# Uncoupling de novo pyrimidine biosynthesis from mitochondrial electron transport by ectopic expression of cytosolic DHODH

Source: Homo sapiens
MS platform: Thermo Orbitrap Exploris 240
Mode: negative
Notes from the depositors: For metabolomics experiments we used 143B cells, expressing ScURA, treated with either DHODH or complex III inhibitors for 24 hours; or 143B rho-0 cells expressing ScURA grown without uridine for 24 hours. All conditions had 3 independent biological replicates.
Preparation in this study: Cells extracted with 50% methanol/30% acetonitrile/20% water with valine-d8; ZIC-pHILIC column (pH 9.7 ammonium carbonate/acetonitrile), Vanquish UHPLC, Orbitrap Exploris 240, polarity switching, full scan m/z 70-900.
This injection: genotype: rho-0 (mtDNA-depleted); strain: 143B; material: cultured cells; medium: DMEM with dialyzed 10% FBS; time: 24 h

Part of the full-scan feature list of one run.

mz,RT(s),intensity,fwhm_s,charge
194.900,563,3.2e5,10,-
61.004,563,1.6e5,9,-
349.053,563,1.6e5,7,-
490.948,565,4.7e5,11,-
471.038,565,2.9e5,9,-
742.067,565,2.2e5,7,-
435.065,566,1.0e6,7,1
574.935,566,3.0e5,5,-
197.018,566,2.5e5,11,-
512.930,566,1.7e5,8,-
454.975,567,2.2e5,6,-
275.088,568,3.2e5,6,-
519.051,568,2.5e5,6,-
378.980,568,1.9e5,8,-
434.986,568,1.9e5,7,-
61.000,569,6.0e5,9,-
476.958,569,2.7e5,7,-
281.249,569,2.6e5,22,-
118.999,569,1.2e5,7,-
257.240,570,2.0e5,19,-
157.123,570,1.7e5,18,-
171.139,571,3.2e5,32,-
96.009,571,1.1e5,8,-
303.083,571,8.0e5,9,-
401.060,571,7.0e5,8,-
285.073,571,2.8e5,8,-
163.062,571,2.5e5,23,-
401.051,571,1.5e5,8,-
226.864,572,4.9e5,31,-
184.961,572,1.7e5,7,-
198.918,573,3.1e5,18,-
532.841,573,1.8e5,21,-
184.986,574,8.1e5,9,-
336.887,574,3.2e5,23,-
434.863,574,2.1e5,17,-
294.915,574,2.0e5,9,-
143.071,574,1.3e5,11,-
90.971,575,2.0e5,39,-
308.057,575,1.9e5,8,-
235.987,575,1.7e5,7,-
216.928,576,6.9e5,26,-
392.892,576,2.6e5,28,-
149.009,576,2.2e5,15,-
157.087,576,1.8e5,24,-
241.217,576,1.3e5,8,-
168.981,577,5.5e5,10,-
238.910,578,3.6e5,25,-
239.140,578,2.7e5,28,-
174.947,578,2.6e5,9,-
185.118,578,2.5e5,16,-
744.083,579,1.5e5,7,-
60.009,580,5.0e5,18,-
611.144,581,2.7e5,11,-
236.023,582,1.9e5,12,-
112.986,583,5.8e5,47,-
136.962,583,2.0e5,18,-
88.004,584,2.1e5,40,-
60.986,585,6.2e5,13,-
61.000,585,5.7e5,8,-
588.075,587,5.0e5,8,-
178.884,587,3.1e5,4,-
274.872,587,2.6e5,15,-
78.959,587,6.1e5,27,-
226.863,587,5.4e5,35,-
165.041,587,1.5e5,14,-
129.056,588,2.9e5,7,-
170.997,588,1.4e5,11,-
261.073,589,5.4e5,7,-
88.988,589,4.9e5,8,-
118.952,589,3.4e5,25,-
196.939,589,2.4e5,19,-
246.062,589,2.4e5,8,-
174.947,590,2.4e5,10,-
293.176,590,1.6e5,11,-
194.906,591,1.2e6,4,-
157.123,591,2.0e5,16,-
166.054,592,5.0e5,33,-
247.057,593,6.0e5,7,-
61.004,593,3.0e5,15,-
158.944,593,2.8e5,11,-
229.047,593,2.3e5,6,-
156.946,593,2.1e5,11,-
241.217,593,1.9e5,8,-
294.906,595,2.5e5,7,-
89.043,595,1.6e5,8,-
91.022,596,8.4e5,89,-
482.961,596,3.6e5,9,-
174.937,596,2.9e5,5,-
238.901,596,2.6e5,11,-
138.971,597,7.8e5,10,-
194.937,597,6.6e5,11,-
103.999,597,2.8e5,8,-
87.045,597,1.7e5,8,-
372.984,598,1.2e6,7,-
216.909,598,9.4e5,7,-
272.924,598,3.8e5,8,-
196.885,598,3.6e5,7,-
118.942,598,3.2e5,7,-
98.956,598,3.1e5,8,-
174.013,598,2.3e5,7,-
196.923,599,4.5e5,6,-
216.919,599,4.0e5,13,-
131.071,600,1.7e5,7,-
129.019,601,8.6e5,8,-
539.984,601,2.7e5,5,-
185.155,602,2.5e5,7,-
85.030,603,4.1e5,12,-
463.998,603,3.6e5,7,-
88.040,603,1.5e5,7,-
128.035,603,1.3e5,7,-
111.009,604,1.3e6,10,-
226.863,604,5.5e5,22,-
257.240,604,2.8e5,30,-
239.140,604,2.3e5,10,-
443.020,604,2.1e5,9,-
184.955,604,1.9e5,7,-
198.918,604,1.9e5,9,-
156.946,606,1.3e5,7,-
224.916,609,3.2e5,10,-
158.944,609,2.8e5,18,-
117.929,609,2.5e5,10,-
297.243,609,1.8e5,11,-
604.070,610,6.1e5,13,-
75.009,610,5.1e5,136,-
133.014,611,3.2e5,16,-
260.892,611,2.2e5,6,-
60.986,612,6.2e5,10,-
360.970,612,1.7e5,8,-
175.025,613,2.0e5,6,-
237.124,614,5.0e5,55,-
338.988,615,5.1e5,11,-
128.035,615,1.5e5,8,-
480.042,617,3.4e5,10,-
402.046,618,3.2e5,10,-
297.244,618,2.0e5,9,-
61.000,619,6.6e5,7,-
185.118,619,2.3e5,25,-
61.005,619,2.0e5,12,-
404.003,620,8.3e5,8,-
348.042,620,1.6e5,10,-
402.055,620,1.0e6,10,-
326.061,620,7.9e5,10,-
424.037,620,4.4e5,7,-
156.946,620,2.1e5,11,-
85.030,620,1.7e5,36,-
286.068,621,8.3e5,9,-
193.024,621,1.7e5,7,-
88.004,621,1.2e5,7,-
226.864,622,5.1e5,16,-
422.087,624,4.9e5,8,-
257.240,625,2.7e5,17,-
216.928,625,2.6e5,14,-
192.920,625,2.0e5,5,-
224.916,626,2.8e5,25,-
238.910,627,2.2e5,11,-
115.004,627,1.8e5,8,-
89.043,628,1.6e5,10,-
156.946,631,2.5e5,7,-
281.249,631,2.2e5,11,-
82.030,631,1.4e5,10,-
60.009,632,5.0e5,54,-
136.962,633,2.1e5,9,-
128.997,633,1.6e5,7,-
222.915,634,1.2e5,11,-
61.000,635,6.7e5,5,-
216.854,636,1.1e6,4,-
158.944,637,2.2e5,26,-
102.056,637,1.7e5,10,-
601.009,637,3.7e5,9,-
84.009,637,3.2e5,21,-
641.942,637,2.9e5,9,-
115.004,637,1.7e5,6,-
543.965,638,7.2e5,10,-
543.952,638,7.0e5,13,-
195.906,639,3.3e5,30,-
157.123,639,2.1e5,39,-
157.087,639,1.7e5,12,-
61.000,640,7.6e5,8,-
117.929,640,3.5e5,13,-
60.982,640,3.5e5,4,-
577.902,640,2.3e5,8,-
96.009,640,1.7e5,6,-
86.025,640,1.2e5,7,-
271.473,641,2.5e5,13,-
196.895,642,9.8e5,15,-
559.930,642,2.4e5,9,-
565.947,643,2.2e5,13,-
89.043,643,1.3e5,10,-
156.945,644,2.2e5,22,-
60.999,646,6.2e5,16,-
154.062,646,1.3e5,7,-
306.076,648,2.1e5,51,-
194.946,649,1.5e5,10,-
87.045,650,1.5e5,8,-
227.992,650,1.5e5,4,-
184.961,651,2.4e5,46,-
297.243,652,1.5e5,9,-
71.014,653,1.9e5,8,-
185.118,653,1.6e5,8,-
239.140,653,2.8e5,10,-
